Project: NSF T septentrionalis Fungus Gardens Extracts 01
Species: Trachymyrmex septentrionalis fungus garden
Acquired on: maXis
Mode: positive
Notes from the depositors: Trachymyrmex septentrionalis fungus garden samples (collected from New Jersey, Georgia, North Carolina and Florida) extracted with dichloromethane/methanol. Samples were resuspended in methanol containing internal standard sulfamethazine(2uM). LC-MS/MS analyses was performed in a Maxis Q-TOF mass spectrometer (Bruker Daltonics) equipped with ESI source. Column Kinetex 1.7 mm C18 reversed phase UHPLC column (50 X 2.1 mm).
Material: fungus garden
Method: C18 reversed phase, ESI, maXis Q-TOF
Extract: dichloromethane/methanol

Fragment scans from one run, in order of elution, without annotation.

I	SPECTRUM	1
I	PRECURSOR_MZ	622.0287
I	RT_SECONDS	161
MZ,INTENSITY
189.0867,14
197.0484,21
234.1564,10
246.7201,10
247.9277,14
248.9743,14
287.9443,11
309.9875,12
324.1379,12
330.9011,10
343.0971,11
362.0602,9
364.9334,17
367.1773,10
379.9467,11
383.1656,9
397.8290,8
421.0582,9
436.1068,9
454.9926,11
462.9130,8
471.0803,9
476.3679,13
487.1074,10
531.9592,13
535.1994,13
570.8204,8
622.0319,100
END

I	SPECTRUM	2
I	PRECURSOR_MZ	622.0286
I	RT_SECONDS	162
MZ,INTENSITY
204.9716,16
254.1035,22
285.0433,20
318.0453,16
323.0600,14
323.1190,14
339.0362,18
371.0797,17
409.0622,22
447.0046,15
449.1151,14
460.9827,10
472.0951,15
494.0213,21
495.1022,22
497.1272,15
504.0300,10
504.0783,10
508.2452,18
526.1382,17
529.0936,12
540.0319,22
547.0084,10
549.0818,16
567.1702,13
585.3870,12
587.3713,11
622.0259,100
END

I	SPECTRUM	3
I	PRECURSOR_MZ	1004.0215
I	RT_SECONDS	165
MZ,INTENSITY
295.1196,27
311.1802,30
315.1725,28
349.1290,24
355.0639,36
376.1818,26
438.4734,25
464.4162,38
488.1498,27
566.9406,25
579.1104,28
593.1159,26
641.5444,26
654.8828,25
685.9413,25
689.8063,30
697.1238,24
731.2156,30
735.0087,29
753.9908,34
775.5635,27
785.0585,23
848.0668,22
922.0103,32
943.8109,28
943.9514,29
944.0007,80
944.9926,100
END

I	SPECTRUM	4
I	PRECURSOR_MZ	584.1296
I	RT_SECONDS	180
MZ,INTENSITY
233.1547,20
307.0619,22
318.0971,20
319.1667,20
323.1088,17
383.2198,21
386.9949,28
399.2234,16
408.1184,24
411.1866,21
427.1047,41
445.1126,17
462.1046,19
468.1472,19
469.1190,16
471.0650,44
479.0869,25
497.1175,16
499.0586,23
509.1118,16
509.5143,18
521.1110,19
527.1091,35
533.1059,21
533.1717,17
551.1157,46
569.1249,100
570.1255,24
END

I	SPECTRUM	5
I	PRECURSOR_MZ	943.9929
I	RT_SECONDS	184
MZ,INTENSITY
295.1851,10
351.0608,10
409.1823,11
424.4728,10
436.1674,13
442.4764,10
480.4837,14
492.0591,10
498.5016,16
499.1114,11
517.1606,10
530.7326,11
547.5358,13
549.0311,16
571.1379,11
649.1812,11
658.1388,13
659.1776,10
668.0831,10
699.5914,10
715.1545,11
718.9940,12
755.1286,11
777.6261,10
782.0749,10
807.6213,14
822.2311,11
943.9941,100
END

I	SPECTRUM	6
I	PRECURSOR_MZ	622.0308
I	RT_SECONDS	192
MZ,INTENSITY
274.1347,8
283.1629,10
291.1862,9
319.1411,7
328.0597,9
330.1607,8
339.1095,13
347.0731,11
348.1352,9
353.1542,8
355.1477,8
360.2561,7
365.1274,8
399.0472,7
401.1909,10
451.3110,9
459.1178,11
469.1407,9
475.9959,8
500.2221,7
536.1655,9
540.0242,14
552.7845,11
558.0349,11
603.3015,10
619.2281,9
620.3961,10
622.0266,100
END

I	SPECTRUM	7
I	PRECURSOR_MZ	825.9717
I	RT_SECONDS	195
MZ,INTENSITY
232.9996,16
289.2239,26
310.1312,15
329.1369,16
334.2122,17
401.0856,25
417.4171,18
419.0921,16
420.9746,21
422.8683,14
443.1508,17
479.2108,14
486.1576,22
527.0536,15
553.2172,13
565.6002,18
567.0679,13
575.8815,16
634.2582,14
641.3397,13
643.2322,16
671.2704,15
687.8598,18
693.0174,15
705.1052,16
732.9817,15
765.1978,16
825.9625,100
END

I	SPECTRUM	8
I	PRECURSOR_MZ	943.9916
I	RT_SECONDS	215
MZ,INTENSITY
243.1227,12
293.1686,20
309.1646,12
313.1866,11
430.1745,12
452.4860,13
480.4808,13
489.0211,16
508.0032,19
508.1772,11
535.2477,15
537.7055,11
558.3077,13
595.0894,12
611.0569,14
615.1404,23
617.0551,15
624.1458,18
648.2603,12
651.1696,12
676.6492,15
685.1584,12
693.0681,13
709.1387,12
768.0790,12
902.0062,21
917.2393,11
944.0004,100
END

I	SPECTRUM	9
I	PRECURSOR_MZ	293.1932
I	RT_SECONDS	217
MZ,INTENSITY
173.0859,12
182.8439,5
184.1130,15
187.1173,18
194.0825,19
196.0916,5
203.1142,20
212.0930,52
213.1292,15
215.1068,15
230.1069,47
231.0340,15
231.1102,12
231.1437,28
232.0926,16
233.1504,13
234.8327,7
239.0604,28
248.1174,100
249.1205,14
256.9507,17
257.1212,39
259.1172,15
275.1275,10
278.0230,11
283.1649,10
END

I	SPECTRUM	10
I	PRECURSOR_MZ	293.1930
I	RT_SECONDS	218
MZ,INTENSITY
190.1078,8
191.1501,11
194.0871,23
198.1293,3
200.9727,6
212.0945,23
226.1077,6
228.0153,3
230.0610,6
230.1057,100
231.1108,8
239.1146,14
245.1510,9
247.1443,4
248.1156,65
249.1234,7
257.1182,23
263.0426,6
275.0787,5
275.1260,14
291.1112,9
END

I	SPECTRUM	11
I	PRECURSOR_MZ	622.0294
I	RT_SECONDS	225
MZ,INTENSITY
187.0534,12
197.0940,18
216.1423,14
236.1091,13
296.0015,14
342.9854,14
348.1634,14
357.2021,13
363.0615,22
376.0981,19
421.1085,17
432.8730,12
433.0823,14
483.2039,23
503.1429,18
504.0798,16
512.1150,15
516.1905,17
519.0363,20
521.6106,13
540.0160,18
545.0261,12
547.1386,14
551.0460,12
567.2284,12
581.8632,12
618.3424,16
622.0267,100
END

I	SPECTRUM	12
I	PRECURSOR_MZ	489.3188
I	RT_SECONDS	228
MZ,INTENSITY
194.1046,15
211.1185,14
219.1122,15
232.1631,13
244.9184,19
248.0518,14
254.0842,18
258.0799,15
262.0439,17
265.1676,16
270.1659,13
270.9648,16
287.0555,100
297.1869,15
307.2094,13
309.1662,16
311.9903,17
324.1994,19
336.1940,14
352.2350,15
357.1032,13
359.0937,17
362.2260,14
391.2740,15
398.0234,13
398.0687,15
441.2173,13
455.2438,17
END

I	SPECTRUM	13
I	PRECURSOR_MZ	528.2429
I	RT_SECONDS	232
MZ,INTENSITY
205.0624,7
242.1358,7
247.1563,11
265.1353,8
278.1782,8
283.1960,7
289.1945,7
321.2066,10
327.1288,8
329.1705,8
333.9498,7
339.1046,9
339.1634,8
346.1302,7
355.2180,10
359.0652,8
371.1124,10
379.1558,8
398.1622,11
415.6521,12
443.0263,9
456.0626,8
467.2787,8
470.2628,10
483.2425,7
489.1288,8
511.1384,12
528.2374,100
END

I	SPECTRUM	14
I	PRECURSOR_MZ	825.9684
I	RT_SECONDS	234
MZ,INTENSITY
242.1542,10
266.9188,10
272.1619,11
310.1236,13
311.1327,10
367.2095,16
415.2090,10
477.1316,12
495.0886,11
512.1030,16
528.5827,14
530.2809,10
543.2922,14
546.9973,12
560.3441,14
566.2363,12
587.2479,10
593.6724,12
595.5714,14
646.1975,12
671.2576,18
726.3098,12
739.1644,10
807.1112,13
812.3165,10
823.0284,11
823.4265,12
825.9565,100
END

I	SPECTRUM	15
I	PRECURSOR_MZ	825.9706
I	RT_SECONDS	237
MZ,INTENSITY
280.7808,14
345.0139,19
395.2650,17
400.1634,14
463.1100,16
470.2004,22
488.1234,14
501.3132,14
511.2468,13
537.4980,14
543.2217,13
544.1676,15
549.3124,21
565.3947,26
577.0715,23
585.1343,14
586.2507,17
599.1704,14
606.8732,17
618.0997,15
631.1245,17
673.2484,21
677.1897,13
709.2236,18
733.2592,20
738.1762,13
746.1590,17
825.9630,100
END

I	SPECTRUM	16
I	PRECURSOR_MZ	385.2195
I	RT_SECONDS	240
MZ,INTENSITY
178.1207,17
187.1148,21
218.1949,16
232.1787,10
241.1585,14
265.1228,13
269.1556,12
274.9301,8
282.9197,14
284.0912,14
301.1786,9
302.2131,22
308.0710,13
308.1309,7
310.9166,14
319.8260,10
321.0133,6
329.1932,11
339.2216,16
346.2017,7
351.1333,12
367.1409,12
381.1971,14
383.1763,12
385.2220,100
END

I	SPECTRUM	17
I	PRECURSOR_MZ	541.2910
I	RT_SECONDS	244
MZ,INTENSITY
169.0985,16
175.0813,19
195.0769,16
203.1092,18
213.1563,16
215.1382,17
257.1926,19
267.0571,18
278.0825,19
285.1885,16
297.1489,23
303.0075,17
325.1716,21
361.0204,20
372.0703,23
373.0976,16
393.0927,21
397.0779,24
407.1638,19
412.2527,19
427.0836,25
430.1865,21
439.1841,16
445.1918,18
462.3410,18
499.1701,16
539.2993,20
541.2964,100
END

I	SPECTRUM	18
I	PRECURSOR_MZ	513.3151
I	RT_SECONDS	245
MZ,INTENSITY
187.1085,5
199.1104,5
211.1496,6
219.0954,6
221.1319,5
229.1309,5
261.0769,5
292.0978,7
325.0651,7
333.2270,7
336.2444,5
356.3551,9
363.1212,5
381.0519,7
386.1598,6
389.1832,5
406.8168,5
410.0443,7
412.8647,5
430.0668,6
453.2608,58
453.3217,9
454.2617,21
471.2593,7
495.1411,7
497.2195,8
497.2621,6
511.3020,100
END

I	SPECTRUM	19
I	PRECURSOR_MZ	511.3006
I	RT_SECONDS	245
MZ,INTENSITY
186.1385,8
216.0680,8
249.1989,7
261.1122,6
265.1476,6
287.2470,8
299.9341,6
301.2148,5
306.2331,5
310.1905,5
311.1342,6
313.2802,5
329.2104,9
351.2395,5
388.0691,6
389.1042,5
409.3048,6
435.2538,5
453.2030,5
453.2609,61
454.2641,18
454.9416,6
457.3196,5
476.2526,6
490.3508,5
491.3026,6
509.2616,5
511.3010,100
END

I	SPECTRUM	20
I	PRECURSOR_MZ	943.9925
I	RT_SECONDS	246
MZ,INTENSITY
287.0760,16
318.2198,11
365.1625,13
369.9825,12
423.4769,16
447.0077,16
461.1546,10
487.3100,10
489.1106,12
511.1726,10
516.5236,12
520.6215,11
570.1492,12
633.9816,11
647.8431,13
668.0913,15
703.5975,13
715.0983,12
740.3347,14
747.3228,12
758.2556,11
795.1989,18
821.2535,13
852.3362,12
855.7825,12
885.3445,12
918.4214,16
943.9942,100
END

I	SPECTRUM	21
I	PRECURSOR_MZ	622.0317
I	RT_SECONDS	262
MZ,INTENSITY
196.9045,14
205.1229,16
255.0594,23
257.0128,14
261.0232,14
264.1089,14
266.9424,21
279.0189,19
279.0595,19
312.0030,14
334.0490,20
356.1546,15
377.0336,13
381.2499,17
415.9663,14
433.2229,21
441.0429,18
459.1869,15
469.6696,18
471.0934,15
490.0705,13
495.2029,16
513.3028,14
531.2568,14
569.2053,17
602.0201,17
619.2772,22
622.0339,100
END

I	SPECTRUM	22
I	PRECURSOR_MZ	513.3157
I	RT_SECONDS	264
MZ,INTENSITY
207.0684,18
209.1130,20
237.1729,19
245.0364,18
248.1508,18
259.0014,23
261.2168,16
279.2093,22
292.9550,17
296.0861,18
299.1984,21
303.1718,18
311.0219,17
317.1281,17
339.2162,16
341.0783,16
347.1776,16
367.1969,28
404.9727,17
433.2822,17
435.2302,18
444.2809,17
453.2556,25
455.2833,25
493.1290,17
499.3025,19
511.3275,31
513.3177,100
END

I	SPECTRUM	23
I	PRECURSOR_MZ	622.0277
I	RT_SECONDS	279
MZ,INTENSITY
247.1342,17
310.0866,13
323.1948,11
334.7799,12
345.1517,11
355.0742,11
368.2504,12
371.1848,11
376.2187,17
413.9755,10
426.2281,10
430.2404,12
431.2544,18
432.0323,17
436.2149,11
440.1957,12
456.2659,13
460.9937,15
478.0024,13
497.0960,11
553.2653,14
556.2599,11
567.2474,14
577.1798,14
587.3021,20
588.3261,12
605.2706,12
622.0339,100
END

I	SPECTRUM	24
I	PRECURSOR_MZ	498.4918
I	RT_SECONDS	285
MZ,INTENSITY
211.1524,41
219.1338,41
230.1183,44
231.1508,48
238.1605,58
252.0603,39
255.1551,43
265.1918,53
269.2093,42
287.2379,57
296.2457,45
310.2518,47
311.2384,54
342.9120,39
353.2558,46
369.2811,43
377.2820,64
383.2566,39
388.2983,42
397.2712,83
399.2542,47
426.4697,41
427.3321,40
433.3000,42
437.3142,38
443.9939,39
481.2813,69
483.3094,100
END

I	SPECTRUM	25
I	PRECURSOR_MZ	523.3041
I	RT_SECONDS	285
MZ,INTENSITY
191.1090,65
196.0786,68
215.1767,54
233.1879,51
238.1801,50
279.1169,50
290.1994,59
311.1204,65
312.9566,76
329.1960,51
330.9911,57
347.2336,53
351.1898,52
353.9149,54
356.0888,52
367.0357,56
383.1857,51
399.8951,68
411.9677,57
425.2973,54
441.1844,62
448.3204,56
475.3211,67
487.9013,52
489.2131,55
503.2216,100
507.9072,55
521.2549,51
END

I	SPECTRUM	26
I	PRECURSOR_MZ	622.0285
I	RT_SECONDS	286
MZ,INTENSITY
212.0614,8
222.1180,8
243.1308,8
274.0829,12
286.8913,8
292.9245,11
294.0809,10
316.1186,10
333.9686,9
414.1844,13
419.3285,9
444.1814,13
445.9656,10
473.2180,11
486.2291,10
486.9951,10
491.3586,11
494.2718,10
510.1526,10
520.3342,9
531.2101,8
540.0084,11
544.1862,11
562.2924,10
566.2673,10
573.1476,10
574.0787,9
622.0260,100
END

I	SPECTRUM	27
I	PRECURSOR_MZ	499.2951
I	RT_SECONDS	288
MZ,INTENSITY
177.0928,13
187.2052,27
194.1233,16
201.1606,14
212.0733,12
212.1211,12
213.1291,28
213.1640,19
215.1050,13
219.0479,17
250.1607,16
282.1414,16
289.0820,12
301.1728,13
305.0883,14
319.2105,13
339.2759,17
340.0077,14
377.2792,15
383.2288,14
391.1999,16
397.2489,12
405.0338,14
433.9270,12
436.9753,16
444.1016,18
464.3059,17
499.2879,100
END

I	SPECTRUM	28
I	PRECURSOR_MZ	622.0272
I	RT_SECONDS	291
MZ,INTENSITY
247.0003,15
291.9359,12
322.8824,13
334.0962,11
394.1905,13
403.1690,14
407.0060,14
435.2515,15
438.9178,11
442.1927,12
445.1539,13
457.2238,18
472.9099,19
478.9444,12
483.2180,12
493.2465,18
495.9519,12
507.2143,16
533.3005,11
540.0154,28
547.0170,11
550.9965,22
558.0269,14
563.2557,11
569.0463,12
619.3029,18
619.3356,14
622.0231,100
END

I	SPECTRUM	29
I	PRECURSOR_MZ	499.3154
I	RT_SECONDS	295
MZ,INTENSITY
171.1102,15
185.1346,21
192.0923,18
195.1171,15
203.1355,15
225.1396,13
230.1631,17
231.0593,17
249.1258,21
249.1662,36
291.1680,14
299.2306,15
302.1972,22
367.1353,17
377.2943,15
387.1923,14
397.2259,22
423.2876,100
424.2931,29
439.2834,16
451.2677,15
455.8032,13
457.3009,17
461.2215,13
484.3228,17
497.2945,17
497.3189,21
499.3112,47
END

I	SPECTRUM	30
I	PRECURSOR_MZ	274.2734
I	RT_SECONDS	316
MZ,INTENSITY
175.0703,3
179.1056,4
201.0748,1
203.0256,5
219.0150,3
226.0950,4
228.1249,4
230.2454,7
231.0826,2
231.2500,5
244.1107,3
252.1233,3
256.2676,17
272.2617,4
274.2757,100
END

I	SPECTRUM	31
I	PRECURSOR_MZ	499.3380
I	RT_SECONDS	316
MZ,INTENSITY
189.1627,12
191.1402,14
218.1643,11
227.1033,13
242.1007,10
249.1513,10
265.1134,13
265.1387,14
270.1072,13
279.1255,11
302.1914,14
307.2047,9
311.1023,12
318.1061,10
342.2871,11
371.2180,12
399.1288,14
399.3279,13
409.0409,11
410.3096,10
413.2548,13
414.9484,12
429.1778,21
453.2916,18
481.2948,13
483.2596,12
483.3117,12
499.3391,100
END

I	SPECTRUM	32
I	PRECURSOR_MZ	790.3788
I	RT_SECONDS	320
MZ,INTENSITY
249.1101,4
267.1237,39
268.1209,7
281.1061,4
387.1791,100
388.1850,25
389.1839,6
409.1625,62
END

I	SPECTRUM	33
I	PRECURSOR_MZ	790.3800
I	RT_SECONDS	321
MZ,INTENSITY
203.1074,5
243.0699,4
249.1094,4
261.1541,4
267.1238,39
268.1248,16
312.1163,4
325.1925,4
330.2148,4
358.2015,4
387.1783,90
387.9245,4
388.1831,24
401.1894,4
405.1595,4
407.1560,4
409.1614,100
410.1709,7
457.3159,4
517.1067,5
518.8374,4
604.9667,4
628.1464,5
657.0346,5
698.1647,4
719.0901,5
752.5731,4
761.2244,4
END

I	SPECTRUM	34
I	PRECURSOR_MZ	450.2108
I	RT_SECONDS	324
MZ,INTENSITY
188.1422,35
206.1522,14
210.1265,13
228.1445,11
264.1660,10
266.1221,9
270.1421,14
271.1556,9
278.1443,12
279.1803,14
287.8774,10
296.9666,13
297.1124,8
310.9722,14
321.2035,9
330.1687,76
331.1761,18
349.2227,8
363.2750,10
364.1681,10
377.1669,11
385.2798,12
390.1889,100
391.1922,13
415.0334,10
427.1963,11
432.2528,10
450.2138,67
END

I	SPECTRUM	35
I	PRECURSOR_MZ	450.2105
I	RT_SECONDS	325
MZ,INTENSITY
188.1476,9
191.1930,12
203.0539,9
203.1034,10
205.1923,9
207.1472,9
207.1738,10
208.1293,10
212.1504,12
222.9150,9
225.0401,9
251.1391,9
258.9783,9
270.1518,21
298.8446,10
301.2440,10
310.8528,7
322.0214,12
330.1678,48
344.2115,9
361.2031,9
368.6673,11
390.1871,100
391.1935,19
393.2786,7
414.2321,8
419.0273,8
450.2106,75
END

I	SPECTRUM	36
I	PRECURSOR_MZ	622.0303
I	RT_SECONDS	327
MZ,INTENSITY
212.1584,20
244.1256,16
279.1003,15
283.1492,11
310.0738,15
314.2064,15
347.0190,9
368.0557,11
371.1965,13
381.0160,9
383.2556,15
409.0695,14
413.0681,17
413.2770,18
440.8876,16
483.0668,15
495.2029,10
509.9290,14
522.2888,15
525.2800,9
540.0111,15
541.0256,13
557.0582,10
563.3180,10
568.3452,17
580.9895,9
584.9855,15
622.0332,100
END

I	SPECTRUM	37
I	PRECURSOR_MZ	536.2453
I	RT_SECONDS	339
MZ,INTENSITY
176.1161,9
214.1546,25
214.1856,10
215.1587,17
232.1660,8
233.1807,8
259.1755,10
268.1059,8
299.1228,8
323.1465,11
336.0978,9
337.1091,7
356.1849,31
357.1884,18
361.0265,15
379.0105,12
380.0498,8
416.2007,50
417.2130,12
441.3143,9
459.1242,7
476.2253,100
477.2310,22
478.2260,11
502.2719,12
523.3767,10
533.3245,8
536.2516,77
END

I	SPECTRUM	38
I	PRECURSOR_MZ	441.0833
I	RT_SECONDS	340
MZ,INTENSITY
169.1149,11
192.0641,12
225.1602,18
236.1692,11
257.1917,13
265.0691,14
266.2164,11
275.1390,10
280.9388,16
284.1390,12
287.2757,15
307.2115,10
309.0847,13
313.0052,13
324.1107,18
325.0040,42
343.0144,34
344.0160,10
350.0243,10
361.0214,100
362.0262,13
365.2820,10
379.0329,68
380.0374,23
381.0446,14
407.2910,17
410.0781,21
411.3334,9
END

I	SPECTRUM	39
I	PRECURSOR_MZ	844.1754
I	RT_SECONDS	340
MZ,INTENSITY
189.0580,3
273.0847,4
287.0543,5
295.0730,4
344.1333,5
351.2683,3
355.0788,23
416.1049,4
441.0959,3
501.1169,13
502.1158,4
539.1565,13
561.1388,100
562.1359,34
562.9088,6
706.0091,5
706.3010,4
750.0534,4
784.3369,3
803.1304,8
821.1301,5
822.1443,5
END

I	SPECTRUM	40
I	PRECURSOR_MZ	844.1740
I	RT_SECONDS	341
MZ,INTENSITY
293.0762,4
293.0994,3
355.0776,13
399.1083,4
415.1035,3
441.0938,6
501.1171,9
539.1536,8
540.1498,8
543.5462,3
550.4974,3
561.1348,100
562.1371,20
669.1370,3
783.5815,3
787.1740,5
803.1327,4
821.1370,4
824.3939,4
END

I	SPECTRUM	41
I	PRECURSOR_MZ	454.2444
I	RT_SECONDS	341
MZ,INTENSITY
182.1032,19
191.1765,12
201.1592,19
215.1812,13
224.9363,12
227.1455,13
241.1955,13
269.1068,14
279.1451,16
295.9895,14
325.0029,38
326.0050,12
331.0116,23
343.0150,29
343.2645,13
344.0116,14
349.0264,12
350.0266,23
361.0202,60
363.0222,29
367.0110,13
378.0321,14
379.0312,100
380.0493,15
394.3160,13
403.0627,14
407.2135,19
435.3345,12
END

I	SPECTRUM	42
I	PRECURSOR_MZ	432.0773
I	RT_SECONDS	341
MZ,INTENSITY
182.0584,9
201.1669,10
216.0885,10
218.1191,12
231.1405,12
259.0936,11
263.1953,14
274.1560,12
277.0402,9
283.0289,13
294.9911,11
295.1078,13
305.1311,10
323.2611,11
324.9976,23
325.9984,21
331.0502,12
334.1923,10
343.0151,98
350.0247,9
359.6821,12
361.0204,73
362.0185,24
367.2583,9
369.2440,10
379.0374,100
380.0372,9
405.1661,9
END

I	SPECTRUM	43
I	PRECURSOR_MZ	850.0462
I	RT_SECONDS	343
MZ,INTENSITY
287.0556,3
309.0575,4
332.1338,3
335.2273,3
355.0810,7
409.1724,17
451.0478,3
453.9559,3
547.5763,3
630.2594,3
641.1767,4
675.9683,5
808.0005,100
808.9456,3
809.0051,25
809.9600,3
811.3398,5
812.3275,3
847.1799,4
END

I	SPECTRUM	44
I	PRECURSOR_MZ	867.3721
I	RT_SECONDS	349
MZ,INTENSITY
437.1892,7
453.1660,100
453.2916,5
454.0935,3
454.1685,16
454.2633,3
455.1695,13
508.1628,4
687.6804,3
702.3766,4
867.3778,4
END

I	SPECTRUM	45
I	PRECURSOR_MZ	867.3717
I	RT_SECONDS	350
MZ,INTENSITY
249.0885,17
285.1161,11
291.1867,11
295.0896,11
315.1343,14
409.8229,12
437.1998,15
451.2077,15
453.1651,100
454.1699,50
455.2356,17
456.5428,14
501.3496,15
532.0273,14
537.4854,11
539.3240,13
569.8286,11
587.2983,11
592.3550,28
618.1508,16
682.0798,11
686.3503,14
711.1718,15
723.0682,11
723.9965,17
743.0131,13
795.0536,13
795.2661,13
END

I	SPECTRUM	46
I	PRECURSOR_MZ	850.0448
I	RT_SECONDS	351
MZ,INTENSITY
231.1768,3
299.2536,5
325.2172,3
437.1942,45
438.1996,12
527.4496,3
675.9703,5
789.0037,4
807.9993,100
809.0012,20
810.0164,5
810.1277,3
END

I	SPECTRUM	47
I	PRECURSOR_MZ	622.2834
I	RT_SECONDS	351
MZ,INTENSITY
183.1093,12
213.1712,8
234.8432,8
240.1792,24
241.1726,8
251.1846,11
258.1899,8
281.1634,7
322.1767,16
323.1741,9
326.8114,9
334.2113,9
350.9696,9
382.1994,20
432.3420,8
437.1929,11
438.1983,7
442.2204,19
456.9153,10
489.3358,10
502.2379,51
503.2443,12
537.1140,7
544.3258,8
562.2584,100
563.2688,32
607.5111,7
622.2872,74
END

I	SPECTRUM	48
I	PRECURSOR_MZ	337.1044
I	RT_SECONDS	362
MZ,INTENSITY
195.0902,14
232.1294,9
245.1032,16
285.0634,15
320.2341,7
327.0544,11
337.1022,100
END

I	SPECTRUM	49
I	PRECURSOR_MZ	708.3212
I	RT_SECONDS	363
MZ,INTENSITY
184.1239,6
195.1252,6
230.1596,7
266.1879,20
285.0665,6
287.0491,6
317.1030,8
337.1003,18
337.2816,7
338.1017,10
349.2020,8
381.1345,12
391.0333,7
409.0460,9
421.3976,9
468.2296,15
498.9335,6
527.2478,8
528.2560,13
568.1819,7
588.2762,30
589.2704,6
635.2476,6
645.0126,6
648.2917,64
649.2955,22
692.0531,7
708.3235,100
END

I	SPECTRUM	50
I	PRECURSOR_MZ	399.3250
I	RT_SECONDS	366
MZ,INTENSITY
173.1384,27
176.1158,16
183.1172,12
187.1492,15
189.1639,12
191.1885,13
192.1799,17
196.1222,13
199.1549,14
202.1320,17
203.1779,22
207.1370,12
215.1470,21
215.1767,21
229.1557,12
231.1791,15
248.0589,14
251.1232,15
257.2105,12
257.2308,12
269.1878,13
297.2459,12
301.2465,18
302.2573,13
363.3021,13
381.2154,18
381.3148,59
399.3221,100
END

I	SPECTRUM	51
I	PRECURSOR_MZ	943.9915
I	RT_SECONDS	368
MZ,INTENSITY
236.8441,14
273.9265,26
282.0915,16
355.0749,13
385.0691,15
432.0535,21
490.6750,19
498.5061,14
499.3495,13
507.5048,15
538.7562,13
586.1807,16
633.0121,16
653.4028,14
666.7938,16
685.5244,14
701.1235,16
729.2870,14
780.3736,22
821.1468,20
825.4430,13
826.2947,13
871.3928,15
895.5392,15
907.4815,18
939.4998,19
942.4316,13
944.0007,100
END
